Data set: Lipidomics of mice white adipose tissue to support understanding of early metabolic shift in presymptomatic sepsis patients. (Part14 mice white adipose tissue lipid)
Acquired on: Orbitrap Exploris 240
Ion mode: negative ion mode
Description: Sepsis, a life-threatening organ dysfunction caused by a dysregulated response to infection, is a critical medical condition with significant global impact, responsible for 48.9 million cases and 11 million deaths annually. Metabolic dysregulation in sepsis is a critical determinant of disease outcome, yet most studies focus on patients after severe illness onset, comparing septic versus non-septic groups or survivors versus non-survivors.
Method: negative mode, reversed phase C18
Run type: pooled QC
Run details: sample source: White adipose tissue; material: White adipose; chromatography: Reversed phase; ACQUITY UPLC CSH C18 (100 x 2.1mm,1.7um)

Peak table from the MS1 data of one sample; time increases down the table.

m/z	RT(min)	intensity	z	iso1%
235.926	0.43	9.3e5	-	-
225.897	0.43	8.0e5	-	-
249.978	0.43	7.4e5	1	9
239.949	0.43	5.9e5	-	-
219.845	0.53	1.1e6	-	-
221.842	0.53	7.1e5	-	-
222.811	0.55	2.5e6	-	-
207.837	0.55	1.9e6	1	2
205.840	0.55	1.6e6	1	3
201.802	0.55	1.6e6	-	-
241.824	0.55	1.4e6	-	-
255.822	0.55	5.2e5	-	-
257.819	0.55	5.0e5	-	-
216.822	0.55	4.7e5	-	-
243.820	0.56	9.7e5	-	-
228.846	0.56	6.4e5	-	-
242.898	0.56	6.0e5	-	-
230.843	0.56	4.8e5	-	-
244.895	0.56	4.6e5	-	-
217.866	0.58	6.2e5	-	-
206.973	0.60	3.7e6	1	5
256.955	0.60	5.8e5	-	-
282.989	0.61	1.6e6	1	12
301.914	0.61	1.3e6	-	-
210.950	0.61	6.4e5	-	-
311.943	0.61	4.7e5	-	-
221.025	0.61	3.3e5	-	-
291.885	0.62	1.6e6	1	12
451.016	0.62	1.1e6	1	26
300.999	0.62	6.5e5	1	9
337.890	0.62	6.3e5	1	10
303.911	0.62	5.5e5	-	-
329.858	0.62	5.3e5	-	-
327.862	0.62	5.3e5	-	-
347.919	0.62	3.4e5	-	-
311.002	0.63	3.3e6	-	-
329.927	0.63	2.4e6	1	19
224.027	0.63	1.6e6	1	8
225.025	0.63	1.3e6	-	-
339.955	0.63	1.1e6	1	22
461.977	0.63	7.9e5	1	32
387.000	0.63	5.8e5	1	23
405.925	0.63	5.5e5	1	27
507.983	0.63	5.4e5	1	39
312.002	0.63	5.1e5	-	-
469.941	0.63	3.6e5	-	-
312.999	0.63	3.4e5	-	-
365.903	0.64	1.4e6	1	18
225.008	0.64	1.3e6	-	-
479.030	0.64	8.3e5	1	28
497.954	0.64	7.5e5	1	32
385.961	0.64	7.1e5	1	19
431.985	0.64	6.0e5	1	30
282.010	0.64	5.2e5	-	-
403.031	0.64	4.3e5	1	32
535.996	0.65	2.3e6	1	46
375.932	0.65	1.5e6	1	25
384.000	0.65	1.5e6	1	24
241.039	0.65	1.2e6	-	-
459.998	0.65	1.2e6	1	30
289.906	0.65	7.5e5	1	10
421.956	0.65	5.5e5	1	26
283.006	0.65	4.4e5	-	-
611.992	0.65	3.5e5	1	42
299.934	0.66	1.7e6	-	-
319.080	0.66	1.3e6	1	13
309.963	0.66	1.3e6	1	16
611.015	0.66	4.6e5	-	-
327.976	0.66	4.4e5	-	-
507.043	0.66	4.0e5	1	34
329.973	0.66	3.7e5	-	-
301.931	0.68	6.6e5	1	15
610.015	0.70	1.1e6	-	-
490.993	0.70	5.3e5	1	37
479.943	0.70	4.5e5	-	-
612.015	0.70	3.3e5	1	43
317.037	0.71	1.1e6	1	21
433.006	0.71	8.0e5	1	27
401.950	0.71	5.3e5	-	-
534.018	0.71	4.9e5	1	54
407.939	0.71	4.7e5	1	28
426.952	0.71	4.3e5	-	-
363.042	0.71	3.6e5	-	-
684.034	0.72	2.8e6	1	61
300.963	0.72	1.6e6	1	12
686.012	0.72	4.8e5	-	-
325.968	0.72	3.6e5	-	-
232.764	0.72	3.3e5	-	-
371.041	0.72	3.3e5	-	-
299.043	0.73	2.4e6	1	17
323.969	0.73	5.9e5	-	-
209.155	0.73	3.8e5	-	-
520.268	0.73	3.7e5	-	-
315.058	0.74	1.7e6	1	24
351.034	0.74	1.1e6	1	17
420.250	0.74	6.2e5	-	-
374.245	0.74	5.5e5	-	-
202.079	0.75	3.5e6	1	10
224.027	0.75	1.8e6	-	-
203.087	0.75	1.2e6	-	-
433.964	0.75	9.9e5	1	33
423.935	0.75	8.2e5	1	31
381.987	0.75	7.3e5	1	41
321.982	0.75	5.5e5	1	29
405.011	0.75	5.4e5	-	-
338.984	0.75	4.3e5	-	-
203.074	0.75	3.6e5	-	-
434.872	0.75	3.5e5	-	-
226.007	0.76	2.3e6	1	10
503.084	0.76	2.0e6	1	39
227.004	0.76	1.7e6	-	-
530.042	0.76	1.1e6	1	46
459.980	0.76	1.0e6	1	35
375.024	0.76	9.9e5	-	-
240.058	0.76	7.3e5	-	-
241.056	0.76	6.2e5	-	-
743.999	0.76	5.8e5	1	49
328.955	0.76	5.3e5	-	-
399.035	0.76	3.8e5	-	-
339.056	0.76	3.8e5	-	-
553.963	0.76	3.7e5	-	-
429.050	0.76	3.6e5	-	-
449.951	0.77	2.1e6	1	32
439.922	0.77	1.4e6	1	25
686.034	0.77	9.7e5	-	-
327.034	0.77	5.9e5	-	-
517.986	0.77	5.5e5	1	29
396.959	0.77	4.9e5	-	-
363.924	0.78	3.2e6	1	20
371.957	0.78	8.7e5	-	-
461.019	0.78	7.1e5	1	34
668.003	0.78	6.1e5	1	63
367.918	0.78	5.7e5	-	-
377.947	0.78	5.0e5	-	-
592.004	0.78	4.3e5	-	-
301.006	0.79	1.1e6	1	16
444.988	0.79	6.4e5	1	32
758.052	0.79	5.3e5	-	-
549.089	0.80	1.3e6	-	-
568.014	0.80	1.2e6	1	43
357.013	0.80	1.2e6	1	23
299.150	0.80	6.7e5	-	-
463.912	0.80	5.4e5	-	-
654.042	0.80	5.2e5	-	-
505.046	0.80	4.3e5	1	39
644.013	0.80	4.3e5	-	-
653.101	0.80	4.2e5	-	-
297.153	0.80	3.7e5	-	-
429.987	0.81	1.4e6	1	25
283.066	0.81	1.0e6	-	-
565.012	0.81	6.8e5	1	50
567.101	0.81	3.8e5	-	-
469.941	0.81	3.6e5	-	-
638.101	0.81	3.6e5	-	-
818.110	0.83	2.9e6	1	69
409.930	0.83	2.9e6	1	24
419.958	0.83	2.5e6	1	24
285.065	0.83	2.2e6	-	-
373.040	0.83	2.1e6	1	23
682.054	0.83	2.0e6	1	66
603.991	0.83	1.2e6	1	56
622.052	0.83	9.8e5	1	37
399.901	0.83	9.5e5	-	-
401.898	0.83	8.6e5	1	27
612.024	0.83	7.1e5	1	43
401.993	0.83	6.5e5	1	18
415.086	0.83	6.3e5	-	-
451.016	0.83	6.2e5	1	31
391.963	0.83	5.4e5	-	-
389.076	0.83	4.9e5	-	-
413.923	0.83	4.5e5	-	-
583.937	0.83	4.5e5	-	-
417.046	0.83	3.9e5	-	-
444.039	0.83	3.6e5	-	-
286.065	0.83	3.4e5	-	-
487.993	0.84	3.6e6	1	36
481.959	0.84	4.8e5	-	-
475.969	0.84	4.3e5	-	-
414.995	0.85	1.2e6	1	27
540.115	0.85	1.1e6	-	-
511.162	0.85	1.0e6	-	-
530.087	0.85	9.8e5	1	34
673.987	0.85	8.5e5	-	-
638.009	0.85	7.9e5	-	-
742.022	0.85	6.9e5	-	-
345.031	0.85	5.5e5	-	-
627.981	0.85	5.4e5	1	45
336.025	0.85	4.7e5	-	-
609.057	0.85	3.9e5	-	-
423.891	0.85	3.6e5	-	-
433.920	0.85	3.4e5	-	-
282.995	0.85	3.3e5	-	-
744.021	0.85	3.3e5	-	-
461.001	0.86	1.4e6	1	27
317.101	0.86	1.0e6	-	-
495.048	0.86	9.6e5	1	37
449.043	0.86	5.1e5	1	41
325.996	0.86	4.0e5	-	-
300.026	0.87	2.6e6	-	-
623.109	0.87	1.8e6	1	53
